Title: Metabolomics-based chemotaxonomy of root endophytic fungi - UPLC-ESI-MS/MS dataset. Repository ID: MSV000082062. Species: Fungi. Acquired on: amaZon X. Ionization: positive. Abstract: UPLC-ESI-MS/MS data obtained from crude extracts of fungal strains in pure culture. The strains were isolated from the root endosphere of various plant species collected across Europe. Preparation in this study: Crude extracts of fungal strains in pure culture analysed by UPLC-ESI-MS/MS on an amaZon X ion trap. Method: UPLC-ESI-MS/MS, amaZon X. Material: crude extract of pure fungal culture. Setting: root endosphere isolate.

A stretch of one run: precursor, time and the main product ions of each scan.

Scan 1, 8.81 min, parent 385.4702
159.146:5.5 171.143:4.5 183.110:4.6 223.124:6.9 225.127:7.1 227.174:4.7 239.130:7.2 241.173:11.6 253.150:10.6 255.176:12.4 257.189:6.8 259.124:7.6 271.160:7.8 273.160:10.4 289.189:4.4 309.157:5.8 337.209:5.6 349.241:17.2 350.243:6.1 355.236:9.0 367.236:100.0 368.242:22.7

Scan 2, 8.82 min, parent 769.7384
239.179:6.1 259.244:8.2 263.145:9.0 267.092:6.8 327.215:7.6 347.215:7.7 349.245:13.4 350.197:8.6 365.130:6.3 367.216:92.7 368.185:18.0 369.229:11.9 383.210:21.6 385.207:29.4 386.194:11.4 401.234:13.3 715.429:7.4 733.472:29.2 734.457:8.6 750.399:6.8 751.458:100.0 752.412:49.6

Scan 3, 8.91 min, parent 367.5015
197.102:11.2 209.104:13.4 223.135:24.2 225.159:12.1 235.157:21.1 239.130:18.3 241.188:39.0 249.154:16.6 253.167:22.7 255.171:16.1 259.148:16.1 267.128:10.8 275.181:15.0 291.221:13.9 293.175:17.8 295.195:15.9 307.218:11.0 309.156:14.0 311.152:12.7 331.246:18.1 349.231:100.0 350.174:15.0

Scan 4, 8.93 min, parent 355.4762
189.214:8.0 199.096:10.0 211.110:10.8 215.198:7.8 225.144:11.1 227.193:7.7 239.168:9.8 241.149:13.7 243.111:8.1 253.144:15.4 257.160:8.9 259.106:13.6 271.174:15.4 283.227:9.9 295.212:19.0 297.196:8.3 309.238:10.4 311.236:9.0 313.223:22.9 319.242:15.7 337.212:100.0 338.196:12.1

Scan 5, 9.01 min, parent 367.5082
171.127:15.0 199.124:11.6 209.115:13.6 211.124:12.1 223.129:22.3 225.163:18.9 235.117:16.8 239.111:17.1 241.148:33.7 253.158:35.7 255.151:12.7 257.148:15.6 259.152:13.8 265.194:14.7 277.111:13.0 291.185:12.4 293.107:15.5 309.171:21.6 311.200:12.8 331.230:15.2 349.195:100.0 350.191:21.1

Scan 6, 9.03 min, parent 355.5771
189.166:8.1 201.180:7.4 213.143:7.7 215.110:8.1 217.150:10.4 225.139:8.2 229.206:8.1 239.152:8.9 241.126:14.0 253.132:14.3 257.134:10.8 259.155:10.3 267.110:8.2 271.109:14.6 283.166:12.5 295.198:24.2 309.267:10.3 311.145:7.5 313.204:19.1 319.183:17.8 337.228:100.0 338.221:13.0

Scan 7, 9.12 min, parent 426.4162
174.071:2.9 196.063:2.6 235.201:2.9 237.086:2.7 244.109:3.5 245.182:19.2 314.110:3.3 337.235:5.3 349.343:8.1 354.339:2.7 359.190:6.1 367.178:2.8 377.231:10.5 383.240:2.9 384.240:10.9 385.220:8.5 390.226:2.7 391.230:2.6 396.238:4.1 407.220:100.0 408.217:35.6 409.181:8.9

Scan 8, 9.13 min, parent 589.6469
309.162:6.4 322.084:11.2 325.166:9.0 330.132:13.1 357.295:13.4 358.161:10.8 375.224:10.1 376.229:7.0 442.306:20.3 443.262:50.2 444.246:14.9 461.273:84.9 462.278:25.6 528.351:8.3 531.004:7.7 544.285:97.7 545.263:31.0 555.992:9.5 570.395:6.3 571.258:19.7 572.253:100.0 573.272:31.2

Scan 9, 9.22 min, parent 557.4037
497.005:1.8 511.022:1.9 513.138:8.0 514.071:2.5 525.035:49.0 526.025:37.1 527.033:10.0 528.004:1.9 539.023:100.0 540.003:33.0 541.053:9.6

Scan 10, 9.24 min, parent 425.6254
168.152:25.0 214.084:38.3 223.141:24.4 228.183:27.7 235.110:24.8 264.166:33.8 300.154:23.5 314.203:23.9 337.143:28.1 349.246:61.9 354.237:25.7 366.270:27.7 367.276:69.2 383.186:21.3 384.286:100.0 385.216:74.5 390.232:41.3 394.238:29.3 396.308:44.9 406.220:21.7 407.236:96.9 408.295:91.7

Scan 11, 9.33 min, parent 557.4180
214.145:1.8 259.003:1.4 271.972:1.3 273.046:5.1 287.005:16.1 511.059:4.6 513.109:6.9 514.076:2.9 523.988:1.8 525.062:43.8 526.046:39.2 527.023:13.4 527.978:2.2 529.113:1.2 539.050:100.0 540.019:32.7 541.019:11.1

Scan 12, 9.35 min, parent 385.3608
159.145:7.7 223.122:6.8 225.175:7.2 239.147:6.5 241.129:14.3 253.142:9.9 255.163:12.4 257.148:7.9 259.125:11.5 273.191:9.2 293.187:12.5 295.190:7.1 309.209:9.3 311.195:25.0 312.200:7.9 323.223:8.5 349.216:17.0 355.255:7.9 365.224:40.2 366.169:10.5 367.236:100.0 368.208:27.0

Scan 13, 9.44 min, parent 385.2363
201.177:6.9 235.162:5.7 241.143:11.9 243.167:6.1 253.167:8.8 255.140:10.6 257.162:5.1 259.139:8.7 271.135:6.0 273.137:7.1 291.200:5.0 293.164:4.9 309.225:5.7 311.199:9.9 327.223:6.1 337.204:6.9 339.233:7.3 349.214:16.6 355.184:8.2 365.213:12.2 367.232:100.0 368.218:25.0

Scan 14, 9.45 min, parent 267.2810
139.044:23.5 145.009:20.2 154.122:22.5 155.065:37.4 157.066:34.6 185.178:27.5 197.018:23.0 198.022:25.4 205.022:19.8 206.076:20.7 207.110:26.6 209.108:42.8 210.161:18.7 211.051:40.4 214.021:17.4 223.138:100.0 237.135:77.3 238.084:17.4 239.147:23.8 247.168:17.2 249.163:18.6 250.034:25.9

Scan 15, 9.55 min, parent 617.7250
214.030:21.6 232.094:71.6 261.236:80.5 262.222:9.0 283.111:13.9 299.211:13.4 317.254:35.9 335.285:21.4 358.241:11.2 377.096:9.7 386.236:22.0 387.322:12.9 388.295:17.6 453.223:9.5 471.229:23.3 489.294:10.2 529.102:10.0 582.270:13.8 599.250:38.1 600.300:100.0 601.229:38.5 602.323:33.6

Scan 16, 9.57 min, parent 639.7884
362.074:7.5 382.239:17.5 390.155:11.3 407.223:20.0 409.268:14.1 427.338:9.8 492.332:9.1 493.248:41.5 494.351:25.8 495.289:45.1 511.324:40.2 512.347:18.3 513.302:80.1 514.308:14.7 594.284:66.2 595.378:18.3 596.285:100.0 597.287:24.2 622.295:64.6 623.327:16.8 624.255:59.1 625.268:16.4

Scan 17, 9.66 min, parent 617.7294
214.117:18.5 214.999:12.6 232.079:33.0 261.193:39.2 299.252:16.5 317.236:17.3 322.162:16.4 386.290:22.2 388.230:27.7 471.253:16.7 473.338:16.4 488.399:12.3 528.872:17.8 572.142:13.5 572.369:13.2 582.182:15.0 583.243:16.4 598.151:13.5 599.367:40.6 600.322:100.0 601.296:84.6 602.234:48.6

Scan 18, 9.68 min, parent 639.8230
382.281:25.2 390.222:12.3 405.139:13.2 427.279:18.1 428.226:15.4 492.214:15.2 493.276:49.0 494.248:26.4 495.282:50.0 511.274:94.8 512.290:30.7 513.300:82.2 593.324:26.4 594.255:80.3 595.239:27.2 595.431:15.1 596.282:100.0 620.135:18.1 621.288:23.3 622.324:81.9 623.247:49.8 624.304:64.1

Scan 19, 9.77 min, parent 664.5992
336.182:6.2 338.117:2.8 354.099:2.5 393.204:2.8 421.128:5.8 437.211:1.8 451.224:4.1 479.286:2.6 493.248:7.0 533.260:4.0 549.217:3.8 551.234:11.4 552.257:3.9 553.191:18.4 602.310:2.3 606.272:66.5 607.263:20.5 608.214:5.0 620.286:3.5 646.302:100.0 647.274:43.0 648.267:7.5

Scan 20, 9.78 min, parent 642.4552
196.119:21.4 214.117:11.5 307.040:2.9 365.033:2.6 411.185:4.5 412.089:2.1 429.206:9.4 471.243:2.0 495.291:3.0 512.377:2.2 529.265:13.6 542.306:26.1 543.251:3.9 584.266:17.2 585.253:3.9 596.268:9.8 597.301:5.0 598.201:2.6 607.233:2.4 623.311:5.6 624.282:100.0 625.285:29.4

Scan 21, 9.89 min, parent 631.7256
214.117:5.7 232.071:27.1 275.238:42.2 283.174:6.0 331.215:13.2 332.274:5.5 349.240:8.1 372.168:7.2 400.273:22.6 401.204:9.9 402.232:5.8 467.251:14.5 468.255:5.5 485.295:14.9 587.312:6.0 595.360:6.6 596.287:5.6 597.189:8.3 613.314:47.5 614.291:100.0 615.275:17.6 616.294:11.1

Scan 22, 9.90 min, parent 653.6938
323.048:6.3 334.101:5.8 349.089:6.9 362.073:7.7 396.273:14.6 405.134:13.8 439.248:7.3 506.347:8.3 507.219:39.0 508.324:25.0 509.305:26.0 525.278:64.6 526.236:24.6 527.280:40.6 538.361:6.8 566.247:11.2 608.293:100.0 609.333:38.4 610.323:60.6 636.294:74.7 637.286:31.6 638.282:38.8

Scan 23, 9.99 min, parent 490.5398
230.059:2.7 248.055:1.4 256.142:4.0 257.069:1.2 274.119:2.5 292.097:6.2 298.136:2.6 316.124:2.9 318.300:1.2 376.178:1.2 436.267:16.1 437.250:5.1 438.307:1.1 454.283:93.7 455.279:22.1 456.289:6.0 472.281:100.0 473.260:32.0 474.258:3.9

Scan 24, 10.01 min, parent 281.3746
105.058:18.0 107.056:11.0 109.020:16.8 111.106:10.1 115.116:8.5 119.093:12.6 122.084:11.8 123.094:15.1 125.067:46.9 131.116:17.9 135.095:14.9 137.115:18.3 141.022:14.2 144.959:8.7 151.162:37.9 153.187:32.5 155.107:13.4 163.178:10.2 167.127:55.5 168.109:100.0 169.006:20.2 243.178:15.5

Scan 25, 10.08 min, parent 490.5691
230.040:3.0 248.102:4.9 256.063:3.9 257.030:1.7 273.053:1.4 274.057:2.5 292.098:4.8 298.196:1.4 316.146:1.5 436.271:15.1 437.331:3.8 454.273:68.8 455.268:24.6 456.148:1.1 472.255:100.0 472.896:1.2 473.279:25.4 474.274:1.5

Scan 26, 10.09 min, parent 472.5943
236.131:1.0 248.101:1.3 274.106:2.7 316.134:11.0 317.142:2.6 318.142:1.4 342.155:1.6 343.133:1.0 454.278:100.0 455.286:36.1 456.263:6.2

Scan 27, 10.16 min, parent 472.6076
236.052:1.4 248.080:1.1 274.135:3.7 316.135:10.4 317.134:2.3 318.112:1.3 342.143:2.3 358.218:1.1 359.197:1.1 454.270:100.0 455.243:29.1 456.229:4.7

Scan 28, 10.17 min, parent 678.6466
254.130:1.4 336.029:2.3 354.161:1.3 467.229:1.7 503.288:2.6 507.208:2.6 547.271:2.1 551.317:1.6 563.251:4.0 564.290:2.3 565.243:7.8 566.320:2.2 606.256:2.6 620.256:52.0 621.256:16.4 622.220:2.9 634.302:2.4 635.266:2.4 659.440:2.5 660.321:100.0 661.296:33.8 662.279:8.1

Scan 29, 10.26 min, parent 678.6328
232.096:6.9 336.194:6.0 350.170:5.0 451.267:4.5 465.184:4.0 493.264:9.0 494.203:4.8 507.272:6.3 533.359:5.9 551.312:11.0 563.288:5.4 565.256:8.1 606.280:17.4 620.274:90.9 621.260:25.9 622.257:6.4 634.275:11.9 658.408:8.0 659.395:37.4 660.319:100.0 661.282:29.9 662.289:15.7

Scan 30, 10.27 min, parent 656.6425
196.089:15.1 210.180:17.8 214.061:8.1 232.129:15.1 301.231:19.6 357.260:9.2 361.182:11.2 375.266:9.3 399.284:10.8 413.209:20.1 426.300:9.7 475.193:14.4 511.279:10.6 556.278:9.8 557.346:8.6 584.278:39.6 598.265:28.6 612.288:34.8 638.281:100.0 639.353:53.0 640.333:44.8 641.279:11.0
